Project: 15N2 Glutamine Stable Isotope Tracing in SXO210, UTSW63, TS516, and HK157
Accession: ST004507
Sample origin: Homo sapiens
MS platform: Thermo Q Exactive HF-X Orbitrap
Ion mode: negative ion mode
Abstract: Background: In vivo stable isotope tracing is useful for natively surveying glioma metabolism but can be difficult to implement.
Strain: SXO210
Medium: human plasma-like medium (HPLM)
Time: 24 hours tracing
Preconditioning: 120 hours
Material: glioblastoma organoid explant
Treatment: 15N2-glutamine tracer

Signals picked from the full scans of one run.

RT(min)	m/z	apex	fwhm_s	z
7.97	300.749	2.7e5	7	-
7.97	136.891	2.3e5	6	-
7.97	278.928	2.3e5	7	-
7.97	268.801	2.3e5	6	-
7.97	131.957	2.2e5	16	-
7.97	309.171	1.9e5	7	-
7.97	215.056	1.9e5	6	-
7.97	166.860	1.7e5	5	-
7.97	135.971	1.7e5	10	-
7.97	341.109	1.6e5	11	-
7.97	282.778	1.6e5	5	-
7.97	226.816	1.5e5	8	-
7.97	140.048	1.4e5	5	-
7.97	171.832	1.4e5	10	-
7.97	242.176	1.3e5	18	-
7.97	237.124	1.1e5	24	-
7.97	87.010	1.0e5	18	-
7.97	165.837	9.8e4	9	-
7.97	210.988	8.9e4	6	-
7.97	210.874	7.8e4	11	-
7.97	133.954	7.6e4	15	-
7.99	134.865	7.3e5	8	-
7.99	134.866	5.0e5	9	-
7.99	176.826	4.7e5	5	-
7.99	169.833	4.6e5	9	-
7.99	440.872	4.5e5	6	-
7.99	155.004	4.5e5	9	-
7.99	77.040	4.1e5	6	-
7.99	136.863	3.6e5	8	-
7.99	137.940	3.6e5	10	-
7.99	335.902	3.5e5	13	-
7.99	396.865	3.4e5	5	-
7.99	265.148	3.3e5	8	-
7.99	311.168	3.2e5	10	-
7.99	165.007	3.1e5	17	-
7.99	165.031	2.8e5	9	-
7.99	233.924	2.8e5	14	-
7.99	140.071	2.5e5	9	-
7.99	203.020	2.3e5	6	-
7.99	222.978	2.3e5	11	-
7.99	441.872	2.2e5	3	-
7.99	80.917	2.1e5	8	-
7.99	439.875	1.9e5	6	-
7.99	302.746	1.8e5	6	-
7.99	266.804	1.5e5	7	-
7.99	210.842	1.4e5	6	-
7.99	203.092	1.4e5	9	-
7.99	154.881	1.3e5	6	-
7.99	370.868	1.2e5	9	-
7.99	300.492	1.0e5	7	-
7.99	224.819	1.0e5	6	-
7.99	139.015	9.8e4	27	-
7.99	112.040	9.5e4	51	-
7.99	244.985	8.2e4	16	-
7.99	77.856	8.2e4	21	-
7.99	363.984	8.0e4	7	-
8.01	167.836	5.0e5	8	-
8.01	194.906	3.4e5	16	-
8.01	325.184	3.3e5	23	-
8.01	292.891	3.0e5	10	-
8.01	252.884	2.3e5	6	-
8.01	184.061	1.9e5	8	-
8.01	270.798	1.4e5	9	-
8.01	139.007	1.4e5	14	-
8.01	221.024	1.4e5	23	-
8.01	189.077	1.1e5	21	-
8.01	240.969	8.6e4	11	-
8.01	77.833	7.1e4	17	-
8.01	131.071	7.0e4	38	-
8.01	79.957	6.8e4	16	-
8.03	254.882	2.0e5	9	-
8.03	156.912	1.6e5	33	-
8.03	212.936	1.4e5	9	-
8.03	153.030	9.8e4	34	-
8.03	297.153	9.1e4	38	-
8.03	99.045	8.2e4	22	-
8.03	116.934	8.1e4	14	-
8.05	156.001	4.4e5	47	-
8.05	184.984	4.1e5	48	-
8.05	165.001	2.8e5	6	-
8.05	140.986	1.3e5	13	-
8.05	154.014	1.1e5	8	-
8.05	137.986	9.7e4	9	-
8.05	134.047	9.0e4	13	-
8.05	364.019	6.4e4	5	-
8.06	111.020	2.5e5	347	-
8.06	121.055	2.4e5	11	-
8.06	298.886	2.0e5	5	-
8.06	300.883	1.9e5	7	-
8.06	96.009	1.9e5	28	-
8.06	339.200	1.3e5	16	-
8.06	74.962	1.1e5	24	-
8.06	123.056	9.8e4	5	-
8.06	154.965	9.7e4	16	-
8.08	157.087	2.3e5	75	-
8.08	136.991	1.9e5	36	-
8.08	318.876	1.2e5	10	-
8.08	103.040	1.1e5	19	-
8.08	394.857	8.5e4	6	-
8.10	83.025	6.7e5	5	-
8.10	126.017	5.0e5	14	-
8.10	116.972	4.7e5	49	-
8.10	109.041	3.9e5	8	-
8.10	98.025	3.2e5	159	-
8.10	91.030	2.6e5	13	-
8.10	113.035	2.1e5	9	-
8.10	225.216	1.7e5	6	-
8.10	132.057	1.7e5	17	-
8.10	134.036	1.5e5	7	-
8.10	107.036	1.3e5	16	-
8.10	118.041	8.2e4	10	-
8.10	77.811	6.1e4	8	-
8.12	189.005	2.9e5	8	-
8.12	100.004	1.9e5	16	-
8.12	227.201	1.5e5	19	-
8.12	305.011	1.3e5	7	-
8.12	272.883	1.3e5	24	-
8.12	72.009	1.2e5	67	-
8.12	108.021	9.7e4	13	-
8.14	231.018	7.0e5	8	-
8.14	114.019	3.3e5	56	-
8.14	165.036	2.4e5	17	-
8.14	243.029	1.8e5	13	-
8.14	285.989	1.7e5	15	-
8.14	191.002	1.1e5	10	-
8.14	241.217	1.1e5	33	-
8.14	171.139	9.5e4	17	-
8.16	121.054	5.7e5	16	-
8.16	165.028	2.6e5	8	-
8.16	95.980	1.7e5	21	-
8.16	118.969	1.6e5	29	-
8.16	119.059	1.4e5	10	-
8.16	121.040	1.1e5	6	-
8.16	306.076	6.6e4	8	-
8.16	269.212	6.0e4	7	-
8.18	76.970	4.3e5	39	-
8.18	416.962	2.5e5	25	-
8.18	212.075	1.5e5	25	-
8.20	77.040	3.8e5	13	-
8.20	125.900	2.7e5	20	-
8.20	95.025	1.6e5	9	-
8.20	157.006	1.3e5	17	-
8.20	84.009	1.2e5	11	-
8.20	112.004	1.1e5	26	-
8.20	164.148	8.5e4	37	-
8.20	162.020	8.5e4	13	-
8.20	138.987	8.1e4	8	-
8.20	94.038	6.2e4	16	-
8.20	116.072	5.7e4	24	-
8.22	232.979	4.9e5	46	-
8.22	173.957	3.9e5	39	-
8.22	256.236	3.2e5	178	-
8.22	163.061	2.0e5	29	-
8.22	418.901	1.3e5	14	-
8.22	131.983	1.0e5	5	-
8.22	94.030	9.9e4	30	-
8.22	154.966	9.3e4	43	-
8.22	156.028	8.7e4	13	-
8.22	144.029	6.6e4	11	-
8.24	166.054	5.8e5	109	-
8.24	115.076	3.0e5	73	-
8.24	95.976	1.5e5	7	-
8.24	302.928	7.5e4	7	-
8.24	172.960	6.6e4	10	-
8.24	165.578	6.3e4	17	-
8.24	297.243	6.3e4	23	-
8.26	83.025	5.2e5	7	-
8.26	174.954	2.2e5	47	-
8.26	214.048	1.5e5	10	-
8.26	179.035	7.0e4	22	-
8.26	136.863	6.8e4	8	-
8.26	207.051	5.4e4	14	-
8.28	121.027	3.1e5	13	-
8.28	338.984	2.6e5	22	-
8.28	278.000	2.4e5	9	-
8.28	161.994	2.3e5	9	-
8.28	231.060	1.7e5	6	-
8.28	338.895	8.8e4	15	-
8.28	135.045	8.8e4	57	-
8.28	155.037	8.4e4	15	-
8.28	195.051	6.4e4	9	-
8.28	112.922	6.2e4	8	-
8.28	94.963	5.7e4	8	-
8.29	160.949	1.1e5	45	-
8.29	299.026	9.2e4	17	-
8.29	89.026	8.8e4	23	-
8.29	346.056	7.6e4	8	-
8.29	156.993	7.6e4	13	-
8.31	169.098	9.6e4	14	-
8.31	163.991	8.9e4	7	-
8.31	136.040	7.6e4	29	-
8.31	364.889	6.1e4	7	-
8.33	123.902	6.5e5	41	-
8.33	165.030	4.3e5	17	-
8.33	186.038	2.0e5	13	-
8.33	124.004	1.1e5	31	-
8.35	172.832	1.3e5	21	-
8.35	153.030	1.1e5	12	-
8.35	126.019	9.7e4	29	-
8.35	123.056	7.4e4	33	-
8.35	262.976	7.0e4	16	-
8.37	174.088	5.0e5	10	-
8.37	131.082	3.5e5	9	-
8.37	158.989	9.9e4	32	-
8.37	174.829	9.8e4	20	-
8.37	80.012	9.4e4	26	-
8.37	242.080	7.9e4	5	-
8.37	114.056	6.9e4	33	-
8.39	225.214	2.9e5	17	-
8.39	100.985	2.1e5	135	-
8.39	377.085	1.1e5	10	-
8.39	187.061	1.1e5	13	-
8.39	134.047	9.1e4	17	-
8.39	199.134	5.9e4	14	-
8.41	165.028	3.9e5	5	-
8.41	310.902	3.1e5	5	-
8.41	122.022	2.1e5	73	-
8.41	233.030	1.4e5	9	-
8.41	96.977	1.3e5	14	-
8.41	341.109	7.0e4	14	-
8.41	238.994	6.2e4	21	-
8.41	77.810	4.7e4	12	-
8.43	77.040	3.9e5	14	-
8.43	300.883	2.7e5	16	-
8.43	284.267	2.4e5	166	-
8.43	132.056	1.7e5	17	-
8.43	107.036	1.6e5	7	-
8.43	220.916	9.4e4	12	-
8.43	292.946	8.5e4	32	-
8.43	147.030	7.9e4	8	-
8.43	108.021	6.1e4	7	-
8.43	309.171	5.9e4	16	-
8.43	339.927	5.6e4	17	-
8.45	165.025	5.6e5	14	-
8.45	306.076	4.3e5	17	-
8.45	298.886	2.5e5	16	-
8.45	254.961	1.5e5	51	-
8.45	119.011	1.4e5	24	-
8.45	240.969	1.0e5	27	-
8.45	134.865	9.5e4	24	-
8.45	139.975	7.5e4	8	-
8.45	406.902	7.4e4	23	-
8.45	97.029	6.7e4	17	-
8.45	154.950	6.4e4	15	-
8.45	362.906	4.6e4	7	-
8.47	138.027	9.9e4	7	-
8.47	271.105	8.8e4	25	-
8.47	137.035	7.8e4	23	-
8.47	139.015	7.2e4	10	-
8.49	102.056	1.5e5	9	-
8.49	144.975	1.4e5	23	-
8.49	96.987	1.0e5	13	-
8.49	218.919	6.7e4	15	-
8.49	233.154	6.6e4	9	-
8.49	327.181	5.4e4	15	-
8.49	304.878	5.2e4	15	-
8.49	152.002	4.0e4	10	-
8.51	165.002	2.6e5	9	-
8.51	119.037	2.0e5	8	-
8.51	119.059	1.4e5	24	-
8.51	143.107	1.3e5	68	-
8.51	242.985	9.2e4	45	-
8.51	155.037	9.2e4	10	-
8.51	264.906	7.7e4	8	-
8.51	101.079	5.2e4	24	-
8.51	275.935	4.6e4	18	-
8.51	144.066	4.6e4	12	-
8.52	302.880	1.4e5	17	-
8.52	111.009	9.6e4	133	-
8.52	79.957	6.7e4	16	-
8.52	99.045	6.1e4	24	-
8.52	154.014	5.8e4	12	-
8.52	220.887	5.6e4	15	-
8.54	270.101	5.9e5	159	-
8.54	121.054	5.2e5	10	-
8.54	340.924	2.0e5	135	-
8.54	91.030	1.6e5	12	-
8.54	116.934	8.8e4	33	-
8.54	197.958	7.8e4	17	-
8.54	297.243	7.6e4	16	-
8.54	124.051	7.6e4	10	-
8.54	92.025	5.6e4	15	-
8.54	281.248	5.3e4	14	-
8.56	90.971	1.3e5	50	-
8.56	356.898	9.7e4	36	-
8.56	108.021	6.5e4	5	-
8.56	377.085	6.4e4	8	-
8.56	204.913	6.1e4	7	-
8.56	278.929	5.8e4	18	-
8.56	94.038	5.7e4	15	-
8.56	74.026	5.6e4	10	-
8.56	277.931	5.2e4	8	-
8.56	156.030	4.5e4	9	-
8.56	116.959	4.2e4	10	-
8.58	112.051	1.1e5	23	-
8.58	299.026	9.6e4	48	-
8.58	175.061	7.5e4	10	-
8.58	97.041	6.8e4	7	-
8.58	123.020	5.4e4	18	-
8.58	246.057	4.9e4	5	-
8.60	328.925	9.4e4	14	-
8.60	74.962	6.9e4	12	-
8.60	191.056	6.6e4	10	-
8.60	77.855	5.4e4	13	-
8.60	75.028	4.5e4	9	-
8.60	238.108	4.3e4	6	-
8.62	154.062	8.5e4	38	-
8.62	185.155	5.6e4	13	-
8.62	236.918	5.4e4	8	-
8.62	238.910	4.9e4	7	-
8.62	120.021	4.2e4	8	-
8.64	199.170	1.5e5	70	-
8.64	344.958	5.8e4	9	-
8.64	90.010	4.1e4	14	-
8.66	121.026	3.5e5	12	-
8.66	223.028	2.0e5	9	-
8.68	366.986	2.5e5	10	-
8.68	173.045	1.5e5	17	-
8.68	119.031	1.0e5	47	-
8.68	84.009	9.3e4	15	-
8.68	162.019	8.9e4	22	-
8.68	115.015	4.9e4	13	-
8.70	215.067	7.2e5	8	-
8.70	351.012	4.6e5	14	-
8.70	127.002	1.1e5	5	-
8.70	433.015	9.5e4	10	-
8.70	165.897	8.2e4	71	-
8.72	291.083	2.1e5	13	-
8.72	114.936	1.8e5	92	-
8.72	121.021	1.3e5	17	-
8.72	448.989	9.0e4	13	-
8.72	165.578	8.8e4	29	-
8.72	225.062	8.2e4	16	-
8.72	237.049	8.2e4	9	-
8.72	87.047	6.0e4	24	-
8.72	77.811	5.7e4	23	-
8.72	286.953	5.4e4	8	-
8.72	89.026	5.3e4	6	-
8.74	166.062	2.5e5	56	-
8.74	201.025	1.8e5	78	-
8.74	123.036	1.5e5	12	-
8.74	121.038	1.4e5	9	-
8.74	96.987	7.0e4	9	-
8.74	344.005	6.6e4	12	-
8.76	121.054	7.3e5	13	-
8.76	145.050	4.2e5	12	-
8.76	172.970	8.3e4	17	-
8.76	134.047	7.7e4	18	-
8.76	120.021	7.3e4	23	-
8.76	364.981	6.6e4	8	-
8.77	165.007	5.3e5	6	-
8.77	313.052	3.5e5	13	-
8.77	174.992	2.0e5	60	-
8.77	121.022	1.5e5	13	-
8.77	370.868	1.0e5	20	-
8.77	116.071	5.4e4	14	-
8.79	165.025	6.1e5	7	-
8.79	77.040	5.7e5	17	-
8.79	165.001	5.3e5	9	-
8.79	165.031	4.2e5	21	-
8.79	225.214	3.8e5	31	-
8.79	99.009	2.2e5	24	-
8.79	132.982	1.9e5	81	-
8.79	137.996	1.7e5	116	-
8.79	202.975	1.2e5	23	-
8.79	156.994	8.4e4	28	-
8.79	77.867	4.5e4	12	-
8.81	353.028	5.4e5	16	1
8.81	161.045	2.5e5	8	-
8.81	284.978	2.0e5	27	-
8.81	217.003	1.9e5	129	-
8.81	185.118	1.2e5	40	-
8.81	114.980	1.1e5	28	-
8.81	173.081	1.0e5	22	-
8.81	164.463	8.5e4	27	-
8.81	255.237	7.9e4	10	-
8.81	139.975	6.9e4	20	-
8.83	187.001	4.1e5	24	-
8.83	269.004	2.1e5	20	-
8.83	119.011	1.6e5	30	-
8.83	110.025	1.1e5	29	-
8.83	108.022	9.2e4	38	-
8.83	84.009	6.4e4	13	-
8.85	165.002	3.7e5	12	-
8.85	239.059	1.7e5	65	-
8.85	164.148	8.6e4	28	-
8.85	164.438	5.9e4	8	-
8.87	165.026	3.9e5	36	-
8.87	124.004	9.3e4	6	-
8.87	141.055	8.8e4	9	-
8.87	128.037	6.9e4	24	-
8.87	236.918	5.7e4	15	-
8.87	238.108	4.7e4	10	-
8.89	157.123	4.2e5	164	-
8.89	179.056	3.5e5	10	-
8.89	76.970	2.3e5	32	-
8.89	158.970	2.0e5	131	-
8.89	129.092	1.2e5	25	-
8.89	218.986	1.0e5	47	-
8.89	157.006	8.4e4	53	-
